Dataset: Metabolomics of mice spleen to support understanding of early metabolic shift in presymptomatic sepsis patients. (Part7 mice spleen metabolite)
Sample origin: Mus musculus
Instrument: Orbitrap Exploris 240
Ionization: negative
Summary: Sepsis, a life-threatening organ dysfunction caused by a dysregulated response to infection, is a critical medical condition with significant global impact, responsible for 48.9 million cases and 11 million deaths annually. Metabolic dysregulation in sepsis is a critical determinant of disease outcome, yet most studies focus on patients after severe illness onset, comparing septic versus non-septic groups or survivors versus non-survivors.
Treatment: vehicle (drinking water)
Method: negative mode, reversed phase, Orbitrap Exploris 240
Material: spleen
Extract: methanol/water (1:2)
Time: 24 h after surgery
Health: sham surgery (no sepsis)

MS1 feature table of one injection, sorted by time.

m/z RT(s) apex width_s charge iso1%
362.134 411 1.0e5 3 - -
563.194 411 9.6e4 3 - -
590.999 411 9.6e4 3 - -
531.186 411 9.2e4 3 - -
407.113 411 8.3e4 3 - -
369.049 411 8.2e4 3 - -
563.124 411 8.2e4 3 1 29
410.054 411 8.1e4 3 - -
670.299 411 8.1e4 3 - -
741.362 411 8.0e4 3 - -
381.076 411 7.6e4 3 - -
247.119 411 6.9e4 3 - -
340.151 411 6.8e4 3 - -
486.074 411 5.6e4 3 - -
426.034 411 5.5e4 5 - -
300.193 411 3.9e5 3 1 20
402.021 411 3.4e5 3 - -
856.426 411 2.9e5 3 - -
406.084 411 2.8e5 3 - -
404.017 411 2.5e5 3 1 33
578.356 411 1.7e5 3 - -
435.056 411 1.3e5 4 - -
474.239 411 1.0e5 3 - -
710.213 411 1.0e5 2 - -
490.066 411 8.9e4 4 - -
414.186 411 8.3e4 3 - -
236.979 411 8.0e4 5 - -
425.027 411 6.3e4 5 - -
637.246 412 3.1e5 3 1 37
578.262 412 2.7e5 3 1 29
937.458 412 2.1e5 4 1 50
673.314 412 1.9e5 3 - -
570.221 412 1.6e5 3 - -
723.185 412 1.2e5 3 - -
713.157 412 1.0e5 2 - -
618.387 412 6.6e4 3 - -
340.224 413 1.8e5 3 1 22
709.340 413 8.5e4 3 2 86
844.446 413 1.4e5 3 2 131
502.268 413 1.0e5 3 - -
371.230 413 9.7e4 5 - -
521.298 413 7.1e4 5 - -
545.252 414 3.3e5 3 1 33
289.141 414 2.7e5 3 - -
673.820 414 2.4e5 5 2 61
357.128 414 2.3e5 3 - -
137.899 414 1.9e5 15 - -
362.208 414 1.8e5 3 - -
350.151 414 1.8e5 3 - -
243.135 414 1.5e5 3 - -
444.197 414 7.7e4 5 - -
198.114 414 7.1e4 3 - -
476.202 414 6.8e4 3 - -
123.902 414 6.8e4 7 - -
279.112 414 6.1e4 3 - -
501.197 414 5.6e4 3 - -
562.268 415 4.4e5 3 1 34
330.204 415 2.5e5 3 - -
616.801 415 1.4e5 3 2 61
617.331 415 1.0e5 3 1 24
271.929 415 6.0e4 11 - -
456.063 415 2.3e5 3 1 27
446.034 415 1.3e5 3 - -
372.214 415 1.1e5 8 1 22
348.193 416 4.2e5 3 1 18
430.160 416 1.8e5 3 - -
461.089 416 1.2e5 3 - -
360.196 416 1.1e5 3 - -
462.186 416 9.3e4 3 - -
659.414 416 9.2e4 2 - -
654.388 416 7.3e4 2 - -
474.189 416 6.1e4 3 - -
346.181 416 6.1e4 3 - -
485.223 416 5.6e4 3 - -
358.198 417 1.6e5 4 - -
723.337 417 1.6e5 3 1 46
274.166 417 1.4e5 3 - -
344.219 417 1.3e5 5 1 23
713.308 417 1.2e5 3 - -
791.324 417 1.0e5 3 - -
740.326 417 8.2e4 3 - -
529.250 417 7.0e4 3 - -
827.882 417 2.1e5 3 2 77
384.175 417 1.8e5 3 - -
378.203 417 1.5e5 3 - -
537.269 417 1.4e5 3 - -
333.178 417 9.9e4 3 - -
306.159 417 7.6e4 3 - -
270.182 417 6.6e4 3 - -
471.207 417 5.6e4 5 - -
454.267 417 5.5e4 5 - -
616.311 418 2.4e5 3 - -
803.354 418 8.6e4 3 2 70
819.323 418 7.8e4 3 2 78
257.151 418 7.2e4 7 - -
88.097 418 7.1e4 3 - -
514.325 418 6.2e4 5 - -
487.306 418 6.1e4 3 - -
272.162 419 3.6e5 3 - -
386.155 419 2.7e5 3 - -
472.260 419 2.6e5 3 1 35
211.109 419 1.0e5 3 - -
364.188 419 6.1e4 2 - -
615.409 419 3.7e5 3 - -
102.949 419 3.3e5 17 - -
498.330 419 2.4e5 3 1 22
153.900 419 9.1e4 10 - -
612.322 419 7.4e4 3 - -
442.165 420 4.6e5 3 1 26
171.066 420 4.5e5 3 1 13
401.223 420 3.6e5 3 1 19
441.157 420 2.6e5 3 - -
478.215 420 2.6e5 3 1 20
76.278 420 2.4e5 3 - -
432.136 420 2.2e5 3 - -
468.113 420 2.1e5 3 - -
478.142 420 2.0e5 3 - -
431.128 420 1.7e5 3 - -
427.218 420 1.7e5 3 - -
488.170 420 1.7e5 3 - -
487.162 420 1.6e5 3 - -
437.163 420 1.5e5 3 - -
396.159 420 1.5e5 3 - -
556.159 420 1.4e5 3 - -
395.151 420 1.3e5 3 - -
471.168 420 1.2e5 3 - -
398.159 420 1.2e5 3 - -
334.178 420 1.2e5 3 - -
510.152 420 1.1e5 3 - -
470.110 420 9.1e4 3 - -
127.076 420 8.2e4 4 - -
529.174 420 8.0e4 3 - -
506.230 420 7.3e4 3 - -
318.192 420 7.0e4 2 - -
434.132 420 6.1e4 2 - -
203.087 420 6.0e4 4 - -
546.130 420 5.7e4 3 - -
350.151 421 2.1e5 3 - -
103.040 421 6.9e4 4 - -
244.985 421 2.6e5 3 - -
180.989 421 1.4e5 4 - -
770.368 421 1.0e5 3 - -
799.872 421 5.8e4 3 - -
734.850 422 1.8e5 3 2 81
458.213 422 1.3e5 3 - -
443.288 422 1.1e5 3 - -
425.163 422 8.4e4 3 - -
380.196 422 7.6e4 5 - -
261.134 422 6.2e4 3 - -
490.217 422 6.2e4 5 - -
390.225 422 5.9e4 2 - -
137.024 422 5.7e4 3 - -
376.224 423 2.3e5 6 - -
274.112 423 2.3e5 3 1 15
374.211 423 1.7e5 3 - -
303.102 423 1.0e5 3 - -
591.208 423 9.7e4 3 1 33
540.210 423 6.0e4 3 - -
157.087 423 8.3e4 4 - -
477.215 423 7.9e4 3 - -
487.306 424 7.5e4 3 - -
479.201 424 5.7e4 3 - -
879.964 425 9.4e4 3 2 119
358.198 425 8.0e4 3 - -
902.967 425 7.7e4 3 2 125
285.080 425 7.4e4 3 - -
182.989 425 6.9e4 10 - -
217.108 425 6.0e4 5 - -
514.325 425 5.7e4 3 - -
364.188 425 5.6e4 3 - -
555.302 425 2.4e5 3 1 27
477.285 425 1.3e5 3 - -
518.276 425 1.1e5 3 - -
528.304 425 1.0e5 3 1 18
545.295 425 1.0e5 3 - -
255.088 425 9.1e4 3 - -
504.304 425 8.1e4 3 - -
622.289 425 7.6e4 4 1 38
541.283 425 5.9e4 5 - -
356.255 426 3.1e5 7 1 19
690.276 426 1.3e5 4 1 42
596.292 426 1.3e5 3 - -
230.986 426 1.0e5 3 - -
576.283 426 8.4e4 4 1 47
639.279 426 8.0e4 4 - -
227.093 427 3.4e5 3 - -
261.134 427 3.1e5 3 1 15
271.166 427 2.4e5 3 - -
776.893 427 1.4e5 3 2 83
378.217 428 6.7e4 3 - -
388.245 428 6.0e4 7 - -
698.848 428 5.7e4 3 - -
470.249 429 9.9e4 6 - -
279.081 429 9.6e4 3 - -
546.341 429 6.5e4 3 - -
213.015 429 6.3e4 4 - -
243.124 429 6.2e4 5 - -
102.949 430 3.1e5 14 - -
486.207 430 2.5e5 3 1 22
435.210 430 6.6e4 3 - -
